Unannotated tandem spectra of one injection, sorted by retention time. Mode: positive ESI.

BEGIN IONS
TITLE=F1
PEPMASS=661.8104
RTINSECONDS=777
405.012 41
405.958 24
489.236 100
491.275 24
495.118 50
524.237 30
551.271 55
607.335 40
642.529 32
643.327 23
END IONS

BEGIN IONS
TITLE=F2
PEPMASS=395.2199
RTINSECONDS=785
251.042 36
269.063 39
293.078 58
307.089 24
311.074 100
312.075 18
325.107 14
335.120 11
377.130 87
378.144 21
END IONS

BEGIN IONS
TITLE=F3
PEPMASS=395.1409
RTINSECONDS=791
251.024 27
269.016 26
293.062 31
294.046 15
306.997 24
311.078 97
312.061 26
321.085 19
377.119 100
378.151 13
END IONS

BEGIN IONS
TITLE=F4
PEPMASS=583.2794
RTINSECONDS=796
298.152 100
299.169 27
311.150 92
312.141 23
316.203 8
318.878 5
564.349 8
565.350 11
566.318 9
581.304 8
END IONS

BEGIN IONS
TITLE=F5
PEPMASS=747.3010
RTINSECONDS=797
463.100 100
464.132 56
465.202 18
489.194 15
564.375 25
565.406 15
603.490 43
604.513 25
726.487 17
727.525 23
END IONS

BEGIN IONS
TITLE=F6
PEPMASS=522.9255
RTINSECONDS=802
268.095 6
270.197 78
271.239 14
296.153 3
298.198 100
299.203 22
311.155 3
382.114 2
506.171 3
507.300 3
END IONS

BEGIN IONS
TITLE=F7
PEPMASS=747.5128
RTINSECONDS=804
463.147 99
464.111 100
465.115 24
489.218 24
490.153 7
603.490 10
727.517 9
741.497 8
745.483 7
747.521 29
END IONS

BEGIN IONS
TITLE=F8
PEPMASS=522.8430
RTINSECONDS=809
268.172 5
270.205 84
271.151 12
296.151 5
298.210 100
299.174 14
477.244 8
504.965 7
506.248 9
507.193 8
END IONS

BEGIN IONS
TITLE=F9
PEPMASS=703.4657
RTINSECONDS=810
418.984 14
447.116 13
563.404 100
633.360 11
683.591 62
684.482 53
685.482 32
686.464 11
701.399 22
703.464 84
END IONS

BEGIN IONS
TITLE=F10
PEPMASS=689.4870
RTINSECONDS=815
407.038 24
409.049 17
507.178 57
515.244 35
549.367 41
559.388 20
608.242 20
671.244 21
671.545 19
687.479 100
END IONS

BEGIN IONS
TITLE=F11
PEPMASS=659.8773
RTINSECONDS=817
348.990 39
373.032 37
404.996 68
459.073 59
489.146 70
577.255 55
579.304 71
601.359 34
641.356 84
642.287 100
END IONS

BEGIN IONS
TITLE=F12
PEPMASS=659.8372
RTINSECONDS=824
404.997 84
459.074 45
489.179 74
573.262 47
578.237 84
587.276 66
640.380 55
641.275 43
657.531 100
658.334 42
END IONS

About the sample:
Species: Fungi
Mass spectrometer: amaZon X
Preparation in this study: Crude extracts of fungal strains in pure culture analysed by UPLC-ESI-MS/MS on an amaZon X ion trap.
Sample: setting: root endosphere isolate; material: crude extract of pure fungal culture; method: UPLC-ESI-MS/MS, amaZon X
Study: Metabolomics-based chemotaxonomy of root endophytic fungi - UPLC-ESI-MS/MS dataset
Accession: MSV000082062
